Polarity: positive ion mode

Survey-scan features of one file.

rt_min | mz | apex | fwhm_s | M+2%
13.06 | 186.979 | 2.6e1 | 9 | -
13.08 | 101.965 | 3.5e1 | 21 | -
13.11 | 140.995 | 5.1e1 | 46 | -
13.13 | 117.961 | 5.4e1 | 74 | -
13.13 | 113.964 | 3.9e1 | 34 | -
13.14 | 186.983 | 2.7e1 | 7 | -
13.20 | 243.886 | 3.8e1 | 61 | -
13.25 | 101.966 | 3.3e1 | 45 | -
13.25 | 101.072 | 2.7e1 | 11 | -
13.25 | 142.987 | 2.2e1 | 17 | -
13.26 | 141.957 | 2.2e1 | 10 | -
13.38 | 186.985 | 2.6e1 | 11 | -
13.40 | 140.994 | 4.3e1 | 17 | -
13.40 | 186.981 | 2.9e1 | 14 | -
13.45 | 187.926 | 2.1e1 | 7 | -
13.47 | 639.282 | 1.4e2 | 9 | -
13.47 | 141.963 | 2.8e1 | 10 | -
13.55 | 184.986 | 5.1e1 | 39 | -
13.57 | 101.073 | 3.7e1 | 24 | -
13.57 | 243.883 | 3.6e1 | 12 | -
13.57 | 139.987 | 2.6e1 | 27 | -
13.60 | 112.016 | 6.1e1 | 5 | -
13.62 | 133.976 | 4.1e1 | 19 | -
13.65 | 139.990 | 3.2e1 | 20 | -
13.65 | 186.981 | 2.6e1 | 11 | -
13.67 | 182.962 | 3.9e1 | 6 | -
13.67 | 747.577 | 3.4e1 | 6 | -
13.71 | 790.594 | 2.9e1 | 19 | -
13.72 | 790.584 | 2.9e1 | 24 | -
13.72 | 141.960 | 2.6e1 | 26 | -
13.74 | 112.016 | 6.7e1 | 7 | -
13.74 | 746.562 | 6.2e1 | 14 | -
13.74 | 113.964 | 3.8e1 | 17 | -
13.76 | 140.993 | 3.4e1 | 4 | -
13.81 | 702.534 | 8.7e1 | 13 | -
13.82 | 658.515 | 6.4e1 | 14 | -
13.82 | 140.997 | 3.7e1 | 15 | -
13.91 | 614.485 | 6.5e1 | 32 | -
13.91 | 571.470 | 2.4e1 | 14 | -
13.93 | 184.984 | 4.6e1 | 38 | -
13.93 | 138.981 | 4.6e1 | 12 | -
13.93 | 113.967 | 2.3e1 | 9 | -
13.93 | 540.446 | 2.2e1 | 7 | -
13.94 | 101.071 | 3.4e1 | 12 | -
13.96 | 186.978 | 2.4e1 | 6 | -
13.99 | 138.979 | 4.5e1 | 46 | -
13.99 | 113.964 | 2.5e1 | 32 | -
14.01 | 445.119 | 1.5e2 | 5 | 33
14.01 | 371.099 | 6.3e1 | 7 | -
14.01 | 297.083 | 5.6e1 | 9 | -
14.01 | 101.507 | 3.3e1 | 48 | -
14.01 | 496.176 | 3.0e1 | 8 | -
14.01 | 101.965 | 2.6e1 | 10 | -
14.03 | 463.130 | 8.1e1 | 4 | -
14.03 | 747.562 | 2.7e1 | 8 | -
14.03 | 438.374 | 2.1e1 | 10 | -
14.05 | 243.884 | 3.8e1 | 23 | -
14.05 | 485.113 | 3.0e1 | 7 | -
14.05 | 223.061 | 2.9e1 | 8 | -
14.05 | 747.578 | 2.7e1 | 8 | -
14.05 | 139.990 | 2.3e1 | 10 | -
14.05 | 527.431 | 2.3e1 | 14 | -
14.06 | 702.531 | 7.0e1 | 12 | -
14.08 | 702.542 | 6.5e1 | 21 | -
14.10 | 140.992 | 5.0e1 | 8 | -
14.11 | 482.401 | 3.4e1 | 14 | -
14.16 | 145.954 | 3.8e1 | 45 | -
14.22 | 243.885 | 4.8e1 | 11 | -
14.22 | 101.964 | 2.2e1 | 17 | -
14.23 | 570.455 | 5.4e1 | 21 | -
14.25 | 113.967 | 2.1e1 | 14 | -
14.27 | 526.434 | 5.5e1 | 30 | -
14.30 | 482.402 | 2.8e1 | 15 | -
14.51 | 182.963 | 3.8e1 | 65 | -
14.51 | 570.460 | 3.3e1 | 15 | -
14.52 | 526.434 | 3.3e1 | 11 | -
14.57 | 256.266 | 7.2e1 | 6 | -
14.61 | 113.963 | 2.3e1 | 27 | -
14.64 | 702.528 | 2.3e1 | 6 | -
14.66 | 101.965 | 2.3e1 | 14 | -
14.69 | 243.885 | 4.5e1 | 18 | -
14.79 | 243.888 | 4.3e1 | 8 | -
14.85 | 283.269 | 2.2e1 | 9 | -
14.91 | 117.960 | 2.6e1 | 27 | -
14.98 | 614.486 | 2.3e1 | 13 | -
15.00 | 245.882 | 2.5e1 | 26 | -
15.02 | 391.284 | 2.4e1 | 24 | -
15.05 | 621.271 | 3.8e2 | 5 | -
15.05 | 620.263 | 1.4e2 | 5 | -
15.05 | 133.975 | 3.4e1 | 40 | -
15.05 | 658.510 | 2.8e1 | 8 | -
15.08 | 756.562 | 3.1e1 | 11 | -
15.10 | 182.963 | 5.1e1 | 51 | -
15.13 | 145.956 | 3.0e1 | 32 | -
15.13 | 338.339 | 2.4e1 | 13 | -
15.13 | 570.451 | 2.2e1 | 12 | -
15.15 | 117.962 | 5.0e1 | 32 | -
15.15 | 526.436 | 2.9e1 | 13 | -
15.15 | 740.538 | 2.9e1 | 12 | -
15.15 | 141.958 | 2.6e1 | 24 | -
15.15 | 101.967 | 2.5e1 | 24 | -
15.15 | 702.530 | 2.4e1 | 11 | -
15.17 | 100.508 | 2.6e2 | 32 | -
15.17 | 111.018 | 1.3e2 | 7 | -
15.17 | 100.012 | 6.3e1 | 35 | -
15.17 | 112.017 | 5.5e1 | 6 | -
15.17 | 101.507 | 4.8e1 | 27 | -
15.20 | 113.965 | 2.9e1 | 19 | -
15.24 | 570.460 | 2.5e1 | 14 | -
15.25 | 115.965 | 1.1e2 | 40 | -
15.25 | 669.295 | 9.8e1 | 4 | -
15.25 | 138.979 | 5.2e1 | 44 | -
15.25 | 245.883 | 3.3e1 | 11 | -
15.27 | 621.271 | 8.3e1 | 5 | -
15.27 | 614.484 | 2.9e1 | 9 | -
15.29 | 554.177 | 9.5e1 | 5 | -
15.29 | 140.994 | 3.7e1 | 15 | -
15.29 | 784.573 | 2.4e1 | 39 | -
15.30 | 371.103 | 7.7e1 | 5 | -
15.30 | 143.960 | 7.1e1 | 72 | -
15.30 | 184.985 | 3.6e1 | 21 | -
15.34 | 740.518 | 3.6e1 | 18 | -
15.36 | 282.280 | 2.4e1 | 24 | -
15.36 | 927.243 | 2.1e1 | 13 | -
15.39 | 782.572 | 1.6e2 | 40 | -
15.39 | 675.440 | 3.0e1 | 22 | -
15.41 | 147.936 | 2.5e1 | 17 | -
15.42 | 111.018 | 8.8e1 | 6 | -
15.44 | 240.267 | 3.6e1 | 4 | -
15.44 | 256.267 | 3.4e1 | 10 | -
15.46 | 271.271 | 6.4e2 | 4 | -
15.46 | 756.573 | 3.3e1 | 6 | -
15.47 | 245.883 | 2.8e1 | 15 | -
15.47 | 715.209 | 2.6e1 | 17 | -
15.49 | 715.483 | 4.2e1 | 22 | -
15.51 | 783.577 | 7.7e1 | 17 | -
15.53 | 658.498 | 2.2e1 | 6 | -
15.54 | 714.473 | 8.0e1 | 41 | -
15.54 | 675.454 | 2.7e1 | 7 | -
15.56 | 674.440 | 8.0e1 | 38 | -
15.58 | 117.958 | 3.1e1 | 7 | -
15.58 | 391.284 | 2.8e1 | 31 | -
15.59 | 756.549 | 2.9e1 | 30 | -
15.59 | 536.165 | 2.4e1 | 27 | -
15.61 | 145.954 | 2.4e1 | 15 | -
15.61 | 101.509 | 2.4e1 | 16 | -
15.63 | 614.477 | 2.9e1 | 10 | -
15.66 | 338.341 | 3.0e2 | 10 | -
15.66 | 385.348 | 5.4e1 | 13 | -
15.66 | 406.332 | 4.1e1 | 14 | -
15.66 | 147.935 | 2.5e1 | 16 | -
15.68 | 484.409 | 5.9e1 | 9 | -
15.68 | 658.509 | 3.0e1 | 15 | -
15.70 | 669.297 | 9.8e1 | 4 | -
15.70 | 149.932 | 2.6e1 | 47 | -
15.70 | 526.439 | 2.1e1 | 14 | -
15.73 | 536.169 | 3.1e1 | 9 | -
15.76 | 526.426 | 2.7e1 | 30 | -
15.76 | 675.449 | 2.7e1 | 10 | -
15.76 | 102.090 | 2.7e1 | 28 | -
15.78 | 408.926 | 5.4e1 | 8 | -
15.78 | 143.961 | 3.9e1 | 16 | -
15.78 | 395.220 | 3.1e1 | 6 | -
15.80 | 782.564 | 6.0e1 | 8 | -
15.80 | 410.929 | 3.0e1 | 6 | -
15.81 | 614.486 | 2.7e1 | 19 | -
15.85 | 391.282 | 2.5e1 | 5 | -
15.92 | 570.460 | 2.8e1 | 26 | -
15.93 | 284.293 | 1.8e2 | 7 | -
15.95 | 147.934 | 2.7e1 | 45 | -
15.95 | 271.270 | 2.6e1 | 5 | -
15.98 | 484.404 | 2.7e1 | 7 | -
15.98 | 339.350 | 2.3e1 | 16 | -
16.02 | 310.309 | 3.7e2 | 5 | -
16.05 | 170.098 | 2.2e1 | 12 | -
16.09 | 536.167 | 3.7e1 | 15 | -
16.12 | 243.886 | 3.0e1 | 21 | -
16.12 | 143.961 | 2.3e1 | 5 | -
16.14 | 102.089 | 2.9e1 | 7 | -
16.15 | 391.286 | 3.2e1 | 9 | -
16.15 | 228.194 | 2.8e1 | 8 | -
16.17 | 336.330 | 8.6e1 | 5 | -
16.17 | 338.344 | 4.4e1 | 16 | -
16.33 | 608.296 | 1.2e2 | 4 | -
16.33 | 606.283 | 1.1e2 | 6 | -
16.43 | 101.070 | 2.0e2 | 113 | -
16.50 | 607.293 | 5.9e1 | 5 | -
16.50 | 149.933 | 2.3e1 | 29 | -
16.63 | 102.092 | 3.4e1 | 12 | -
16.67 | 391.281 | 1.2e2 | 5 | -
16.77 | 610.187 | 9.1e1 | 10 | -
16.78 | 610.179 | 6.5e1 | 11 | -
16.90 | 149.935 | 2.1e1 | 8 | -
16.92 | 536.168 | 8.2e1 | 10 | 38
17.02 | 338.340 | 1.8e2 | 4 | -
17.02 | 228.195 | 7.5e1 | 5 | -
17.60 | 102.091 | 6.3e1 | 9 | -
17.60 | 102.129 | 5.2e1 | 6 | -
17.60 | 112.086 | 3.9e1 | 7 | -
17.70 | 226.952 | 6.3e1 | 8 | -
17.70 | 158.962 | 3.5e1 | 7 | -
17.74 | 430.913 | 4.3e1 | 7 | -
17.74 | 566.895 | 2.8e1 | 3 | -
17.77 | 446.883 | 3.4e1 | 5 | -
17.82 | 100.508 | 7.2e2 | 5 | -
17.82 | 139.989 | 3.5e2 | 5 | -
17.82 | 111.018 | 3.0e2 | 3 | -
17.82 | 117.960 | 2.8e2 | 5 | 19
17.82 | 138.978 | 2.4e2 | 5 | -
17.82 | 133.977 | 1.6e2 | 4 | -
17.82 | 295.883 | 1.5e2 | 5 | -
17.82 | 144.977 | 1.5e2 | 4 | -
17.82 | 100.013 | 1.4e2 | 7 | -
17.82 | 101.509 | 1.3e2 | 6 | -
17.82 | 112.017 | 1.3e2 | 3 | -
17.82 | 101.011 | 1.1e2 | 5 | -
17.82 | 100.962 | 1.1e2 | 3 | -
17.82 | 273.895 | 7.8e1 | 5 | -
17.82 | 185.987 | 5.5e1 | 17 | -
17.82 | 102.508 | 4.4e1 | 6 | -
17.84 | 115.964 | 4.1e2 | 6 | -
17.84 | 299.887 | 5.7e1 | 6 | -
17.84 | 272.890 | 3.6e1 | 9 | -
17.86 | 143.960 | 5.3e2 | 9 | -
17.86 | 140.954 | 1.9e2 | 13 | -
17.86 | 154.969 | 1.7e2 | 9 | -
17.86 | 137.965 | 1.3e2 | 10 | -
17.86 | 126.968 | 5.2e1 | 10 | -
17.86 | 109.969 | 5.2e1 | 6 | -
17.86 | 153.962 | 5.0e1 | 6 | -
17.86 | 178.993 | 5.0e1 | 8 | -
17.86 | 230.876 | 3.2e1 | 11 | -
17.86 | 127.972 | 2.2e1 | 8 | -
17.87 | 108.963 | 9.2e1 | 9 | -
17.89 | 365.788 | 3.7e1 | 11 | -
17.89 | 204.967 | 2.4e1 | 5 | -
17.91 | 142.965 | 9.0e1 | 13 | -
17.91 | 124.959 | 4.7e1 | 10 | -
17.91 | 136.459 | 4.2e1 | 14 | -
17.91 | 241.887 | 3.2e1 | 11 | -
17.92 | 186.958 | 2.4e2 | 26 | -
17.92 | 363.795 | 3.5e1 | 10 | -
17.92 | 135.973 | 2.4e1 | 5 | -
17.94 | 141.958 | 5.2e2 | 19 | -
17.94 | 113.962 | 4.5e2 | 17 | -
17.94 | 258.880 | 1.3e2 | 18 | -
17.94 | 114.970 | 1.0e2 | 17 | -
17.94 | 112.958 | 9.7e1 | 11 | -
17.94 | 304.886 | 8.3e1 | 5 | -
17.94 | 287.890 | 6.8e1 | 18 | -
17.94 | 111.971 | 6.3e1 | 14 | -
17.94 | 156.970 | 5.6e1 | 17 | -
17.94 | 275.886 | 5.1e1 | 11 | -
17.94 | 494.804 | 3.9e1 | 4 | -
17.94 | 407.769 | 2.4e1 | 9 | -
17.96 | 158.960 | 4.9e2 | 21 | -
17.96 | 303.883 | 1.6e2 | 6 | -
17.96 | 128.952 | 1.2e2 | 18 | -
17.96 | 145.931 | 1.2e2 | 22 | -
17.96 | 453.780 | 1.1e2 | 11 | -
17.96 | 246.864 | 9.7e1 | 9 | -
17.96 | 263.863 | 6.7e1 | 8 | -
17.96 | 412.777 | 3.5e1 | 12 | -
17.97 | 159.968 | 8.9e1 | 16 | -
17.99 | 408.784 | 1.1e2 | 11 | -
17.99 | 145.958 | 6.4e1 | 13 | -
17.99 | 521.683 | 3.0e1 | 14 | -
18.01 | 130.967 | 1.3e2 | 15 | -
18.01 | 117.936 | 6.7e1 | 20 | -
18.01 | 257.855 | 4.8e1 | 13 | -
18.01 | 255.854 | 3.5e1 | 11 | -
18.01 | 131.974 | 2.8e1 | 13 | -
18.01 | 253.855 | 2.3e1 | 7 | -
18.03 | 303.873 | 1.1e2 | 8 | -
18.03 | 446.771 | 3.5e1 | 7 | -
18.03 | 402.758 | 3.0e1 | 6 | -
18.03 | 478.695 | 3.0e1 | 12 | -
18.03 | 706.549 | 2.5e1 | 6 | -
18.04 | 301.858 | 7.3e1 | 10 | -
18.04 | 449.768 | 3.3e1 | 9 | -
18.04 | 248.863 | 2.9e1 | 6 | -
18.06 | 443.767 | 4.5e1 | 8 | -
18.06 | 445.761 | 3.5e1 | 9 | -
18.06 | 439.761 | 3.3e1 | 11 | -
18.06 | 401.747 | 2.8e1 | 9 | -
18.08 | 298.858 | 6.4e1 | 12 | -
18.08 | 332.852 | 3.9e1 | 18 | -
18.09 | 126.968 | 2.5e1 | 5 | -
18.11 | 441.765 | 3.6e1 | 10 | -
18.11 | 442.771 | 2.4e1 | 15 | -
18.11 | 155.002 | 2.2e1 | 7 | -
18.11 | 451.786 | 2.1e1 | 7 | -
18.13 | 447.768 | 2.7e1 | 10 | -
18.20 | 442.765 | 2.9e1 | 4 | -
18.20 | 291.828 | 2.1e1 | 7 | -
18.23 | 301.854 | 4.1e1 | 10 | -
18.25 | 258.869 | 3.9e1 | 4 | -
18.30 | 259.854 | 2.6e1 | 17 | -
18.31 | 138.980 | 2.4e1 | 7 | -
18.38 | 142.992 | 2.2e1 | 21 | -
18.42 | 384.841 | 2.4e1 | 14 | -
18.43 | 117.960 | 2.6e1 | 14 | -
18.45 | 139.988 | 3.8e1 | 13 | -
18.50 | 140.952 | 2.5e1 | 17 | -
18.52 | 297.087 | 2.7e1 | 8 | -
18.54 | 117.937 | 2.9e1 | 14 | -
18.55 | 142.990 | 2.7e1 | 9 | -
18.81 | 145.954 | 1.2e2 | 51 | -
18.81 | 139.989 | 4.5e1 | 5 | -
18.81 | 147.952 | 2.2e1 | 23 | -
18.88 | 186.966 | 8.6e1 | 14 | -
18.88 | 182.962 | 3.2e1 | 18 | -
18.88 | 142.996 | 3.2e1 | 7 | -
18.89 | 114.959 | 3.6e1 | 12 | -
18.98 | 186.962 | 7.1e1 | 10 | -
18.98 | 117.938 | 2.7e1 | 6 | -
18.99 | 115.966 | 2.3e1 | 21 | -
19.01 | 145.929 | 5.6e1 | 13 | -
19.13 | 114.959 | 3.5e1 | 10 | -
19.22 | 154.969 | 2.9e1 | 11 | -
